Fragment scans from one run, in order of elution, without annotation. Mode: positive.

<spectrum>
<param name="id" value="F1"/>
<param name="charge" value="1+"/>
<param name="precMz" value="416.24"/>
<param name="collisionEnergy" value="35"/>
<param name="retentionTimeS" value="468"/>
<masses>253.81 254.95 415.94</masses>
<heights>5 2 100</heights>
</spectrum>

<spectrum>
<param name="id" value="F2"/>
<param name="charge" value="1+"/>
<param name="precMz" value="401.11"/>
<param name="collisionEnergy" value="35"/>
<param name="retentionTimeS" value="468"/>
<masses>302.83 303.84 382.81 400.73</masses>
<heights>14 1 1 100</heights>
</spectrum>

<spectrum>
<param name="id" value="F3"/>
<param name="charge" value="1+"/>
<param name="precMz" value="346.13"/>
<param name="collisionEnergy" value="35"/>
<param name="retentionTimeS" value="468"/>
<masses>327.85 328.76 345.76</masses>
<heights>6 2 100</heights>
</spectrum>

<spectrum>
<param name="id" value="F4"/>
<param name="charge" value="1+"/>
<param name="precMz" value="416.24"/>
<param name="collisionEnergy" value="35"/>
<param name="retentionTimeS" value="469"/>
<masses>253.83 254.87 415.89</masses>
<heights>5 1 100</heights>
</spectrum>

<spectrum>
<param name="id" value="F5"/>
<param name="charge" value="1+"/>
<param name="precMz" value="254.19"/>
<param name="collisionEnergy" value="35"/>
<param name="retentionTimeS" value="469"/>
<masses>253.87</masses>
<heights>100</heights>
</spectrum>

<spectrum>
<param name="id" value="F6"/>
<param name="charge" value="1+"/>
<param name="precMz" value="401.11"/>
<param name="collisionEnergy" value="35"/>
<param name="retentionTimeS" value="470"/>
<masses>302.84 400.72</masses>
<heights>15 100</heights>
</spectrum>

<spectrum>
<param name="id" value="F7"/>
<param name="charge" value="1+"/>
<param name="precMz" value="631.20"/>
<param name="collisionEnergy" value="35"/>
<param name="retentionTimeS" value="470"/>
<masses>468.71</masses>
<heights>100</heights>
</spectrum>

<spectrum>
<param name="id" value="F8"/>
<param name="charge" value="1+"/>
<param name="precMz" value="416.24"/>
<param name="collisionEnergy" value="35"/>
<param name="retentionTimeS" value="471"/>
<masses>253.89 254.95 415.90</masses>
<heights>5 1 100</heights>
</spectrum>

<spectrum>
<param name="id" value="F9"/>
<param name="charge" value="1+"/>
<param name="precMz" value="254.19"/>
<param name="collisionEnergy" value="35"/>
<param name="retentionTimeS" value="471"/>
<masses>253.80</masses>
<heights>100</heights>
</spectrum>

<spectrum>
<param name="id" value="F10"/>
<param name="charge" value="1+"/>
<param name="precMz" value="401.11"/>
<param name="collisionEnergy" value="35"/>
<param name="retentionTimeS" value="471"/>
<masses>302.86</masses>
<heights>100</heights>
</spectrum>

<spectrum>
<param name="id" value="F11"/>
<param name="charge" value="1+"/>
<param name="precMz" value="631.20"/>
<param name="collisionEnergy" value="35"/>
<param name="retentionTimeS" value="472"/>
<masses>468.74</masses>
<heights>100</heights>
</spectrum>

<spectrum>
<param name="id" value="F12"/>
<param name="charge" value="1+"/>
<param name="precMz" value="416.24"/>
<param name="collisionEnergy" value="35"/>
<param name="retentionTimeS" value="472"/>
<masses>253.86 254.90 415.91</masses>
<heights>4 1 100</heights>
</spectrum>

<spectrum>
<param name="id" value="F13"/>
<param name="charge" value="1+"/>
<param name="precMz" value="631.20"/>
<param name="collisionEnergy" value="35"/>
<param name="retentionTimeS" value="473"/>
<masses>468.72</masses>
<heights>100</heights>
</spectrum>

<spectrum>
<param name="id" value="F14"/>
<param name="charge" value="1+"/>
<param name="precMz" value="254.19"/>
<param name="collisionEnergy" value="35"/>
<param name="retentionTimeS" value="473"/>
<masses>253.82</masses>
<heights>100</heights>
</spectrum>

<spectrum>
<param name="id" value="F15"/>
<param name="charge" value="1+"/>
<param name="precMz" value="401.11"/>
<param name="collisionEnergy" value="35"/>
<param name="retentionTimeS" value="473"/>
<masses>302.85 303.84 400.74</masses>
<heights>14 1 100</heights>
</spectrum>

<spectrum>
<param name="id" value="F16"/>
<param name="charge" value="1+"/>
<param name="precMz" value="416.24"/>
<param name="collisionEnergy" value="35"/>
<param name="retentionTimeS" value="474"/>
<masses>253.81 254.91 415.91</masses>
<heights>5 1 100</heights>
</spectrum>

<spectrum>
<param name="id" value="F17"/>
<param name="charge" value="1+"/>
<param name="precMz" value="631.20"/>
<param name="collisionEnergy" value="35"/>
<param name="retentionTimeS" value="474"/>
<masses>468.73</masses>
<heights>100</heights>
</spectrum>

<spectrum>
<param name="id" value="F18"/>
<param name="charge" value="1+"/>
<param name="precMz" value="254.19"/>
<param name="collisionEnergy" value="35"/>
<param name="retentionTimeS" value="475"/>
<masses>253.81</masses>
<heights>100</heights>
</spectrum>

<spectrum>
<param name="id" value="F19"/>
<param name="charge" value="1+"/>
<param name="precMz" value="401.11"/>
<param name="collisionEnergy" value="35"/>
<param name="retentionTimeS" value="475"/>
<masses>302.79 303.88 382.87 400.75</masses>
<heights>13 1 1 100</heights>
</spectrum>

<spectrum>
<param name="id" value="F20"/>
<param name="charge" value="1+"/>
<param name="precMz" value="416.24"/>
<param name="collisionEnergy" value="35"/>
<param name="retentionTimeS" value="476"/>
<masses>253.79 254.98 415.94</masses>
<heights>5 1 100</heights>
</spectrum>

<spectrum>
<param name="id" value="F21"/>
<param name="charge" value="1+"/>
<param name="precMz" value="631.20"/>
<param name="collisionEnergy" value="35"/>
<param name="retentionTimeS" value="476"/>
<masses>468.65</masses>
<heights>100</heights>
</spectrum>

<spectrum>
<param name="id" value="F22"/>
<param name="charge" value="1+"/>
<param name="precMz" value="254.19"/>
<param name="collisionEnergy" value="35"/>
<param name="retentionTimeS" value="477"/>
<masses>253.80</masses>
<heights>100</heights>
</spectrum>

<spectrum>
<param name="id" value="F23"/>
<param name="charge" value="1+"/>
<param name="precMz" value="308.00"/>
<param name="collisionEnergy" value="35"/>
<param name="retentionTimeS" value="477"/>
<masses>109.90 211.84 234.09 243.96 248.72 254.29 262.93 272.02 272.75 281.00 287.14 288.28 290.77 293.71 298.99 302.30 303.27 307.61</masses>
<heights>1 1 1 1 1 1 1 1 1 1 1 1 1 1 1 1 1 100</heights>
</spectrum>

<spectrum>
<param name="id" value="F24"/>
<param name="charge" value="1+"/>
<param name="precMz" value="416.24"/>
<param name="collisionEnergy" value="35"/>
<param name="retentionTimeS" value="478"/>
<masses>253.84 254.90 415.89</masses>
<heights>6 1 100</heights>
</spectrum>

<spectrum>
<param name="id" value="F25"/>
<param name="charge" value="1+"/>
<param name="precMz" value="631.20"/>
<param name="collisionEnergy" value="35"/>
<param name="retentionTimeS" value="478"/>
<masses>468.75</masses>
<heights>100</heights>
</spectrum>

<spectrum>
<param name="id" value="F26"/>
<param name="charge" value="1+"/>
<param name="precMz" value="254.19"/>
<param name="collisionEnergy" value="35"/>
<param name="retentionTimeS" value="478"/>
<masses>253.81</masses>
<heights>100</heights>
</spectrum>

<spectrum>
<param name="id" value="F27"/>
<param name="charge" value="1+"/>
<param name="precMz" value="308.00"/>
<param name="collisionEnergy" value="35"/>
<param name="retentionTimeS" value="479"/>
<masses>158.84 162.84 177.95 185.88 200.84 216.03 248.21 248.87 254.75 261.77 269.75 277.07 280.04 288.17 302.03 303.18 304.29</masses>
<heights>8 18 4 4 5 4 9 24 6 7 24 9 23 11 70 100 4</heights>
</spectrum>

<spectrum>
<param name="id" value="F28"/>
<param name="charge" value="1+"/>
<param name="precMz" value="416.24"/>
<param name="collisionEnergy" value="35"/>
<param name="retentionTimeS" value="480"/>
<masses>253.87 254.87 415.88</masses>
<heights>7 1 100</heights>
</spectrum>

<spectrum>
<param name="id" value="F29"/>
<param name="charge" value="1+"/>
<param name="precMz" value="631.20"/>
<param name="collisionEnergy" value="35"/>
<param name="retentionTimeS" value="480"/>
<masses>468.75</masses>
<heights>100</heights>
</spectrum>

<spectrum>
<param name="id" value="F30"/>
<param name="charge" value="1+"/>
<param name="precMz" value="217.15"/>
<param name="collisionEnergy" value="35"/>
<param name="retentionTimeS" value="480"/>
<masses>216.75</masses>
<heights>100</heights>
</spectrum>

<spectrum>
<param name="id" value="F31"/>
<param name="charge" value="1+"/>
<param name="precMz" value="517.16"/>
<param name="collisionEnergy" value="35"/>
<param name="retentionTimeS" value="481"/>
<masses>162.71 306.79 323.98 324.63 516.85</masses>
<heights>84 5 30 100 5</heights>
</spectrum>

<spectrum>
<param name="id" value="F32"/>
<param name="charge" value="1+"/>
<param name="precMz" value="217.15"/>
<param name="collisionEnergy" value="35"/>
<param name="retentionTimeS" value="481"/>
<masses>171.94 180.85 188.81 199.83</masses>
<heights>17 3 12 100</heights>
</spectrum>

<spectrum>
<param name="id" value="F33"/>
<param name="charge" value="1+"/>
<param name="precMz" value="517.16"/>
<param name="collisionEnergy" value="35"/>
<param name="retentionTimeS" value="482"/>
<masses>162.61 306.75 323.95 324.57 516.76</masses>
<heights>88 6 22 100 4</heights>
</spectrum>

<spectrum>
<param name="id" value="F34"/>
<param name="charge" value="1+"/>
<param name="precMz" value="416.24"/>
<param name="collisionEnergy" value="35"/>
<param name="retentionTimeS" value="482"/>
<masses>253.88 254.92 415.93</masses>
<heights>7 1 100</heights>
</spectrum>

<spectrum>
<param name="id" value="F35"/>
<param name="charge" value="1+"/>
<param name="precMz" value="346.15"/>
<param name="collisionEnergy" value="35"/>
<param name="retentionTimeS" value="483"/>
<masses>179.82 232.66 274.65 292.57 327.93 328.60 345.78</masses>
<heights>2 2 2 2 2 4 100</heights>
</spectrum>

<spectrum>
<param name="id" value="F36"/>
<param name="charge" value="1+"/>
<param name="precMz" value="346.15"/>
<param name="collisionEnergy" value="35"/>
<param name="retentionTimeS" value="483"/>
<masses>179.77 232.62 274.71 292.67 327.87 328.66 345.78</masses>
<heights>2 2 2 2 1 4 100</heights>
</spectrum>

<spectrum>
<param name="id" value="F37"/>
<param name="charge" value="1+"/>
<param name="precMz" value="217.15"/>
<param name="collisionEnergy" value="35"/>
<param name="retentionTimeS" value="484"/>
<masses>216.80</masses>
<heights>100</heights>
</spectrum>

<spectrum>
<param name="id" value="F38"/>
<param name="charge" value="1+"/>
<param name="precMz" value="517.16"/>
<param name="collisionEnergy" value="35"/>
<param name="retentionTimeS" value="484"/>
<masses>162.65 306.78 323.93 324.57</masses>
<heights>84 6 21 100</heights>
</spectrum>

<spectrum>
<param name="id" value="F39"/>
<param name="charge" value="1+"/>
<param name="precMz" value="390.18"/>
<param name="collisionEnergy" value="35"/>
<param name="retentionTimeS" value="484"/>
<masses>210.61 370.94 371.59 372.36</masses>
<heights>100 6 4 46</heights>
</spectrum>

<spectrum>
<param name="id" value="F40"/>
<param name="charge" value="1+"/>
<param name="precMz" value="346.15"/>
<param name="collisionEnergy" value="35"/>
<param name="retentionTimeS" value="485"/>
<masses>179.79 232.65 256.82 274.68 292.59 327.87 328.72</masses>
<heights>55 50 13 48 49 23 100</heights>
</spectrum>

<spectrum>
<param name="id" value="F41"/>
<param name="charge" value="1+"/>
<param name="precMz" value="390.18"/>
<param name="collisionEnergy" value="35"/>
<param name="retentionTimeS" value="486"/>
<masses>210.59 371.03 372.23</masses>
<heights>100 6 50</heights>
</spectrum>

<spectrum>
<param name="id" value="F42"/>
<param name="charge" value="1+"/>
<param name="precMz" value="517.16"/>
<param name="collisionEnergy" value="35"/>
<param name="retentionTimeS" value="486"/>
<masses>162.64 306.71 323.95 324.58 354.67 498.81 516.80</masses>
<heights>82 6 23 100 4 3 10</heights>
</spectrum>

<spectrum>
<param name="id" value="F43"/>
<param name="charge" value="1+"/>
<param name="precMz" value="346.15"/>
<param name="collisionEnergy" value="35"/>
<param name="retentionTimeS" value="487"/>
<masses>179.78 232.78 256.80 274.74 292.70 327.87 328.72</masses>
<heights>57 50 13 51 49 19 100</heights>
</spectrum>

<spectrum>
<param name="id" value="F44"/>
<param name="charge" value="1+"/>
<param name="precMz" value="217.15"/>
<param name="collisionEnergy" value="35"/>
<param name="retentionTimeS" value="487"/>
<masses>216.76</masses>
<heights>100</heights>
</spectrum>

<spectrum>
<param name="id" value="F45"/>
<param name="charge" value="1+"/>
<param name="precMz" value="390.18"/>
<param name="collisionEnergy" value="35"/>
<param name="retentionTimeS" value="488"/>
<masses>210.67 372.18</masses>
<heights>100 53</heights>
</spectrum>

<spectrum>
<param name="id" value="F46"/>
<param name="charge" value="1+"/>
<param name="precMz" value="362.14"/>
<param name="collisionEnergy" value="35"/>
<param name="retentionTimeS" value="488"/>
<masses>164.61 179.68 182.70 199.81 248.79 290.77 308.57 326.84 343.93 344.68</masses>
<heights>14 18 78 13 35 24 33 8 20 100</heights>
</spectrum>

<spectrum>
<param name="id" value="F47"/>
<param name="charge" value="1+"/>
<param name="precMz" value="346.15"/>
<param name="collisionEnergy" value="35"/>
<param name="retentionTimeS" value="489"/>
<masses>179.80 232.70 256.77 274.66 292.62 328.52 345.77</masses>
<heights>2 2 1 2 2 5 100</heights>
</spectrum>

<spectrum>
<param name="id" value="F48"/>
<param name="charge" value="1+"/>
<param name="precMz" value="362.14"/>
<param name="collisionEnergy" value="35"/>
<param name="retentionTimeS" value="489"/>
<masses>164.69 179.78 182.60 199.62 248.69 290.78 308.69 343.70 344.60 361.76</masses>
<heights>1 2 6 1 3 1 3 1 9 100</heights>
</spectrum>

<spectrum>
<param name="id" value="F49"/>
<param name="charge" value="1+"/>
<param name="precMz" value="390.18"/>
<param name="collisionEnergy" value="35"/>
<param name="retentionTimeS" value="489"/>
<masses>192.81 210.62 372.11</masses>
<heights>3 100 62</heights>
</spectrum>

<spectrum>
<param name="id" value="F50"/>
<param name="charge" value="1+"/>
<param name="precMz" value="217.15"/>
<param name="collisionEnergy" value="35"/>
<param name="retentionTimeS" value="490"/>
<masses>216.78</masses>
<heights>100</heights>
</spectrum>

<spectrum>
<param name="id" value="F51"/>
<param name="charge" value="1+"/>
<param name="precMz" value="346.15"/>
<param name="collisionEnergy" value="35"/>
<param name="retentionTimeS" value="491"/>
<masses>179.81 232.66 256.76 274.78 292.72 328.11 328.78 345.77</masses>
<heights>3 3 1 2 2 1 4 100</heights>
</spectrum>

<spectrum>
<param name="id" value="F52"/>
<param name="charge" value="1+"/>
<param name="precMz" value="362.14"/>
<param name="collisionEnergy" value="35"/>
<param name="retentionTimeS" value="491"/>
<masses>164.76 179.75 182.61 199.77 248.64 290.66 308.72 326.72 344.06 344.76</masses>
<heights>15 27 70 15 43 21 33 10 25 100</heights>
</spectrum>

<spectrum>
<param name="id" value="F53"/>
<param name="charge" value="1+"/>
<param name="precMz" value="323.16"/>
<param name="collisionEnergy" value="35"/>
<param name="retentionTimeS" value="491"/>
<masses>322.77</masses>
<heights>100</heights>
</spectrum>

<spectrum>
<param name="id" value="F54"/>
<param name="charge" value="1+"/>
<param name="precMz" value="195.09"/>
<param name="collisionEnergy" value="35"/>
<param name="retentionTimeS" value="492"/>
<masses>166.85 194.70</masses>
<heights>1 100</heights>
</spectrum>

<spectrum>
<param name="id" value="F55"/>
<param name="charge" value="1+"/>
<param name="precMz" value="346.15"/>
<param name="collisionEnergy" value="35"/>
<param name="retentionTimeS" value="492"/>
<masses>179.77 232.63 274.72 292.77 327.86 328.68 345.76</masses>
<heights>2 3 2 2 1 4 100</heights>
</spectrum>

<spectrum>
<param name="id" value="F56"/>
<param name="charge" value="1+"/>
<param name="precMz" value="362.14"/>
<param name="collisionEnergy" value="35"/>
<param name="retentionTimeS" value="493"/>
<masses>164.77 179.75 182.59 199.73 248.77 272.76 290.84 308.76 326.65 344.09 344.73 361.79</masses>
<heights>1 2 6 1 3 1 2 3 1 2 6 100</heights>
</spectrum>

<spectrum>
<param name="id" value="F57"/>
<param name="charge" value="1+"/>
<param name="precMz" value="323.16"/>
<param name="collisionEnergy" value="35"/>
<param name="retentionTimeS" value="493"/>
<masses>304.80 322.79</masses>
<heights>1 100</heights>
</spectrum>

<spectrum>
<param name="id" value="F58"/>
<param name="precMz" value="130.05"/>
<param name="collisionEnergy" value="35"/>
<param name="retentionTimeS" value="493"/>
<masses>59.90 129.67</masses>
<heights>1 100</heights>
</spectrum>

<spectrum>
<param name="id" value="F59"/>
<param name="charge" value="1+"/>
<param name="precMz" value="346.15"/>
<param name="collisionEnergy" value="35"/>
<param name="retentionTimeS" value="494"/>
<masses>179.78 183.80 232.63 274.70 292.61 327.94 328.64 345.76</masses>
<heights>2 1 2 2 2 1 4 100</heights>
</spectrum>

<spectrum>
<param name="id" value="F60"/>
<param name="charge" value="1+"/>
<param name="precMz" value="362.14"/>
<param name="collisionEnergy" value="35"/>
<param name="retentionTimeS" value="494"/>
<masses>164.72 179.74 182.71 199.74 248.72 290.81 308.60 326.77 343.98 344.68</masses>
<heights>23 28 100 19 49 37 40 18 27 99</heights>
</spectrum>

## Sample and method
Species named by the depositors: Solanum lycopersicum
MS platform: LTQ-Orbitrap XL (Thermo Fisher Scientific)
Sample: tissue: fruit; organism: Solanum lycopersicum; dev stage: stage 3 fruit; ecotype: Micro-Tom; cultivar: Micro-Tom
Title: Comparison of tomato fruit metabolites among fruit maturation
Repository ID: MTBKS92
